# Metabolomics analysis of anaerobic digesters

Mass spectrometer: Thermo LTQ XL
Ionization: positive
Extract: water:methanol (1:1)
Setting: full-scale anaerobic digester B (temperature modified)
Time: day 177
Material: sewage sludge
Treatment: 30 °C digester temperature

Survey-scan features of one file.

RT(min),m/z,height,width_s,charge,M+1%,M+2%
0.81,289.200,1.2e4,5,-,-,-
0.81,387.235,8.5e3,11,-,-,-
0.83,300.289,1.9e5,4,-,-,-
0.83,256.263,4.3e4,3,-,-,-
0.83,244.190,4.0e4,4,-,-,-
0.83,289.162,1.8e4,8,-,-,-
0.83,536.388,1.4e4,3,-,-,-
0.83,194.554,1.2e4,7,-,-,-
0.83,66.148,1.0e4,5,-,-,-
0.83,81.044,9.0e3,15,-,-,-
0.84,326.378,2.0e4,4,-,-,-
0.84,430.301,9.3e3,5,-,-,-
0.86,60.044,4.4e5,7,-,-,-
0.86,242.284,4.2e5,5,1,12,-
0.86,406.202,2.3e5,7,1,29,-
0.86,304.299,5.1e4,4,-,-,-
0.86,118.086,2.1e4,11,-,-,-
0.86,181.028,1.3e4,5,-,-,-
0.87,74.096,5.6e4,6,-,-,-
0.87,114.091,1.9e4,14,-,-,-
0.87,124.086,1.9e4,12,-,-,-
0.89,123.091,1.2e5,8,-,-,-
0.89,101.071,4.0e4,10,-,-,-
0.89,330.336,3.3e4,7,1,28,-
0.89,334.295,2.3e4,6,-,-,-
0.90,328.320,2.1e4,8,-,-,-
0.90,165.109,1.9e4,13,-,-,-
0.90,59.061,1.2e4,6,-,-,-
0.90,262.237,8.9e3,7,-,-,-
0.92,285.228,1.3e4,4,-,-,-
0.93,302.305,4.4e4,9,-,-,-
0.93,118.086,1.8e4,12,-,-,-
0.95,227.175,6.3e4,6,1,16,-
0.95,372.346,2.3e4,8,-,-,-
0.96,370.331,1.1e4,8,-,-,-
0.98,274.266,1.1e4,7,-,-,-
0.98,408.368,8.0e3,15,-,-,-
0.99,64.015,2.3e5,8,-,-,-
0.99,101.071,2.3e4,8,-,-,-
0.99,131.081,1.1e4,12,-,-,-
1.01,318.299,3.6e4,5,-,-,-
1.01,230.247,9.3e3,14,-,-,-
1.01,105.042,8.3e3,14,-,-,-
1.02,79.989,1.5e5,21,-,-,-
1.02,74.096,6.8e4,29,-,-,-
1.02,124.087,1.5e4,5,-,-,-
1.04,165.112,8.7e3,8,-,-,-
1.07,81.044,9.3e3,23,-,-,-
1.12,234.040,1.3e4,15,-,-,-
1.12,122.096,1.2e4,12,-,-,-
1.13,502.372,2.9e4,91,-,-,-
1.13,251.185,9.7e3,5,-,-,-
1.15,243.097,1.3e4,24,-,-,-
1.15,89.059,1.0e4,15,-,-,-
1.16,196.125,9.8e3,10,-,-,-
1.18,59.060,4.1e5,8,-,-,-
1.18,179.040,1.5e5,42,-,-,-
1.18,159.043,1.5e4,7,-,-,-
1.18,165.113,9.4e3,21,-,-,-
1.19,177.043,1.5e5,64,-,-,-
1.21,719.057,4.3e4,75,-,-,-
1.21,336.053,3.9e4,75,-,-,-
1.21,287.116,1.8e4,34,-,-,-
1.21,122.096,8.9e3,6,-,-,-
1.22,707.075,2.5e4,76,-,-,-
1.22,173.078,9.4e3,22,-,-,-
1.22,90.060,7.7e3,8,-,-,-
1.24,64.015,1.7e5,12,-,-,-
1.24,88.063,1.3e4,21,-,-,-
1.24,124.087,7.8e3,7,-,-,-
1.25,151.096,7.2e4,33,-,-,-
1.27,195.122,2.4e5,20,-,-,-
1.27,114.091,1.5e4,15,-,-,-
1.28,59.060,3.3e5,5,-,-,-
1.28,230.046,1.5e4,24,-,-,-
1.28,127.050,1.5e4,16,-,-,-
1.28,105.042,8.2e3,40,-,-,-
1.30,60.044,1.5e5,15,-,-,-
1.30,217.104,3.5e4,38,-,-,-
1.30,526.430,1.0e4,17,-,-,-
1.31,64.015,1.8e5,7,-,-,-
1.31,79.989,1.6e5,6,-,-,-
1.33,711.069,1.9e5,77,1,8,-
1.33,717.060,9.3e4,77,1,8,-
1.33,89.059,1.5e4,5,-,-,-
1.33,394.352,1.2e4,25,-,-,-
1.33,215.088,9.3e3,35,-,-,-
1.33,731.998,7.7e3,20,-,-,-
1.34,59.060,3.3e5,9,-,-,-
1.34,181.037,3.5e4,43,-,-,-
1.34,721.054,1.8e4,18,-,-,-
1.34,714.063,1.7e4,19,-,-,-
1.34,716.060,1.2e4,35,-,-,-
1.34,285.031,1.0e4,24,-,-,-
1.34,733.995,7.9e3,13,-,-,-
1.37,168.122,3.0e4,31,-,-,-
1.37,133.085,9.0e3,36,-,-,-
1.37,283.034,8.9e3,42,-,-,-
1.37,71.037,7.7e3,42,-,-,-
1.39,546.398,1.2e4,19,-,-,-
